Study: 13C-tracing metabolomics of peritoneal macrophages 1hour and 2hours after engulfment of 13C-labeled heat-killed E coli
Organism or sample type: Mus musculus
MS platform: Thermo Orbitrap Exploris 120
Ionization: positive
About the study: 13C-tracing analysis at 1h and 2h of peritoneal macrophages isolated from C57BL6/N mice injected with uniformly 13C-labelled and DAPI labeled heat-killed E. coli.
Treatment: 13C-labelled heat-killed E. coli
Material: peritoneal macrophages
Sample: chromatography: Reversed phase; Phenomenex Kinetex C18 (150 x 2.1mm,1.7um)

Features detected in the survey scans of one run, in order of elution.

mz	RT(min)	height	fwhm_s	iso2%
834.598	3.35	9.3e4	38	-
520.139	3.35	7.4e4	5	-
280.097	3.35	5.0e4	75	-
169.108	3.35	2.4e5	1	-
217.120	3.35	1.7e5	1	-
541.160	3.35	1.0e5	4	-
564.197	3.35	9.0e4	6	-
87.092	3.36	9.3e5	1	-
131.082	3.36	2.0e5	2	-
138.066	3.36	1.6e5	15	-
86.079	3.36	1.5e5	2	-
543.117	3.36	1.5e5	5	-
96.068	3.36	1.3e5	2	-
121.064	3.36	8.7e4	4	-
82.048	3.36	7.8e4	5	-
129.122	3.36	6.3e4	11	-
100.059	3.36	5.7e4	14	-
113.090	3.36	4.9e4	5	-
156.113	3.36	4.9e4	9	-
299.062	3.36	4.9e4	3	-
498.901	3.36	4.8e4	19	-
108.068	3.36	4.6e4	12	-
112.095	3.36	4.6e4	10	-
100.040	3.36	4.5e4	4	-
203.104	3.36	4.0e4	6	-
541.121	3.36	5.1e5	6	-
519.139	3.36	1.7e5	5	-
72.081	3.36	9.3e4	8	-
76.039	3.36	8.4e4	6	-
84.064	3.36	8.3e4	2	-
135.079	3.36	7.6e4	2	-
166.117	3.36	4.6e4	24	-
540.160	3.37	3.5e5	5	-
670.468	3.37	5.5e4	3	-
565.197	3.37	4.2e4	5	-
385.178	3.37	8.3e4	8	-
230.140	3.37	5.5e4	13	-
243.135	3.37	5.1e4	5	-
139.087	3.37	4.3e4	14	-
145.954	3.38	4.0e4	27	-
238.907	3.38	5.1e4	28	-
110.522	3.38	4.4e4	8	-
226.951	3.39	1.0e6	18	-
70.048	3.39	4.7e4	17	-
123.079	3.39	6.2e5	5	-
122.071	3.39	5.7e5	8	-
101.035	3.39	5.5e5	2	-
140.082	3.39	5.3e5	6	-
136.087	3.39	4.2e5	9	-
95.061	3.39	2.5e5	3	-
216.124	3.39	6.1e4	3	-
99.092	3.40	3.4e5	4	-
148.087	3.40	1.5e5	2	-
125.107	3.40	1.5e5	3	-
127.106	3.40	7.2e4	9	-
178.134	3.40	4.6e4	11	-
153.114	3.40	8.6e5	6	-
151.098	3.40	6.3e5	7	-
165.113	3.40	5.5e5	2	-
178.109	3.40	2.2e5	2	-
181.145	3.40	2.1e5	2	-
180.124	3.40	1.7e5	3	-
208.156	3.40	1.7e5	2	-
233.151	3.40	1.4e5	2	-
196.156	3.40	1.2e5	3	-
193.145	3.40	1.2e5	2	-
70.065	3.40	1.1e5	5	-
166.097	3.40	1.1e5	6	-
191.129	3.40	1.0e5	2	-
231.135	3.40	9.6e4	2	-
247.167	3.40	8.9e4	2	-
221.151	3.40	8.4e4	2	-
182.140	3.40	7.7e4	2	-
183.124	3.40	6.6e4	2	-
245.151	3.40	6.5e4	6	-
214.109	3.40	5.5e4	2	-
260.162	3.40	5.4e4	7	-
187.098	3.40	5.2e4	2	-
261.182	3.40	4.9e4	1	-
232.156	3.40	4.7e4	1	-
336.326	3.40	4.6e4	2	-
180.149	3.40	4.5e4	2	-
186.077	3.40	4.3e4	1	-
164.093	3.40	4.3e4	1	-
168.077	3.40	4.1e4	3	-
149.082	3.41	3.3e5	8	-
177.113	3.41	2.5e5	2	-
202.109	3.41	1.6e5	2	-
176.093	3.41	1.3e5	4	-
170.092	3.41	1.2e5	2	-
216.124	3.41	7.4e4	1	-
208.119	3.41	5.7e4	8	-
206.104	3.41	5.4e4	5	-
243.136	3.41	5.0e4	6	-
161.082	3.41	3.3e5	2	-
160.074	3.41	1.0e5	2	-
229.120	3.41	7.9e4	4	-
177.077	3.41	7.1e4	2	-
164.101	3.41	6.6e4	12	-
215.104	3.41	6.3e4	6	-
209.103	3.41	6.0e4	18	-
162.103	3.41	5.4e4	12	-
183.088	3.41	4.5e4	17	-
197.103	3.41	4.5e4	6	-
168.113	3.42	5.5e4	16	-
158.092	3.42	5.2e4	8	-
143.082	3.42	5.0e4	19	-
217.120	3.43	1.7e5	1	-
169.108	3.44	1.4e5	1	-
156.077	3.44	9.6e4	1	-
216.125	3.44	6.6e4	3	-
129.102	3.44	6.3e4	11	-
141.066	3.44	4.6e4	17	-
174.077	3.44	4.6e4	10	-
441.355	3.44	1.0e5	3	-
180.149	3.44	4.1e4	8	-
507.366	3.44	3.9e4	4	-
685.204	3.45	2.2e5	14	-
166.134	3.46	1.2e5	4	-
893.531	3.46	5.3e4	17	-
152.101	3.46	4.4e4	29	-
112.087	3.46	8.6e5	3	-
111.092	3.46	7.8e5	7	-
113.107	3.46	2.7e5	7	-
140.118	3.46	2.7e5	2	-
129.066	3.46	2.4e5	4	-
131.082	3.46	2.3e5	2	-
107.061	3.46	1.8e5	6	-
114.103	3.46	1.8e5	2	-
101.108	3.46	1.3e5	2	-
139.098	3.46	1.1e5	2	-
128.082	3.46	9.1e4	8	-
112.520	3.46	8.4e4	10	-
119.082	3.46	7.4e4	10	-
130.134	3.46	5.2e4	6	-
86.097	3.46	4.2e4	8	-
125.082	3.46	4.0e4	12	-
776.233	3.47	9.7e4	4	58
690.507	3.47	5.9e4	11	-
781.189	3.47	4.5e4	3	-
684.203	3.47	3.3e5	15	-
609.416	3.47	6.2e4	8	-
648.629	3.47	4.5e4	8	-
686.201	3.48	1.5e5	14	18
462.852	3.48	3.9e4	24	-
381.352	3.49	5.9e4	6	-
306.895	3.49	5.0e4	30	-
216.124	3.50	5.4e4	2	-
214.108	3.50	4.1e4	8	-
698.499	3.50	4.5e4	4	-
509.364	3.51	5.6e4	6	-
112.520	3.51	7.9e4	6	-
765.526	3.52	1.4e5	13	-
576.466	3.52	6.3e4	5	-
553.390	3.53	8.6e5	8	4
531.408	3.53	4.8e5	5	-
748.528	3.53	1.7e5	18	-
786.505	3.53	1.0e5	17	-
764.523	3.54	2.7e5	18	-
167.129	3.55	4.4e5	4	-
125.090	3.55	2.0e5	4	-
154.134	3.55	1.5e5	4	-
216.124	3.55	6.9e4	3	-
156.150	3.55	5.5e4	19	-
243.135	3.55	4.5e4	2	-
195.124	3.55	4.1e4	5	-
112.087	3.55	7.2e5	4	-
169.145	3.55	2.3e5	4	-
109.076	3.55	1.7e5	4	-
131.082	3.55	1.6e5	4	-
202.109	3.55	1.3e5	1	-
219.135	3.55	8.5e4	19	-
152.082	3.55	7.8e4	4	-
171.160	3.55	5.4e4	8	-
163.098	3.56	7.8e5	10	-
192.124	3.56	3.0e5	9	-
194.140	3.56	3.0e5	4	-
179.129	3.56	2.5e5	4	-
150.103	3.56	2.1e5	4	-
190.109	3.56	2.0e5	10	-
206.140	3.56	2.0e5	9	-
74.060	3.56	1.9e5	4	-
204.124	3.56	1.8e5	9	-
107.061	3.56	1.6e5	4	-
167.093	3.56	1.3e5	10	-
220.156	3.56	1.1e5	4	-
154.097	3.56	9.5e4	5	-
218.140	3.56	9.5e4	4	-
222.171	3.56	9.0e4	2	-
181.108	3.56	8.4e4	4	-
85.040	3.56	7.5e4	2	-
195.160	3.56	6.8e4	5	-
173.082	3.56	6.7e4	6	-
205.145	3.56	6.2e4	16	-
234.171	3.56	5.8e4	11	-
232.156	3.56	5.6e4	7	-
220.119	3.56	5.1e4	12	-
207.160	3.56	4.9e4	15	-
261.182	3.56	4.8e4	4	-
159.067	3.56	4.8e4	2	-
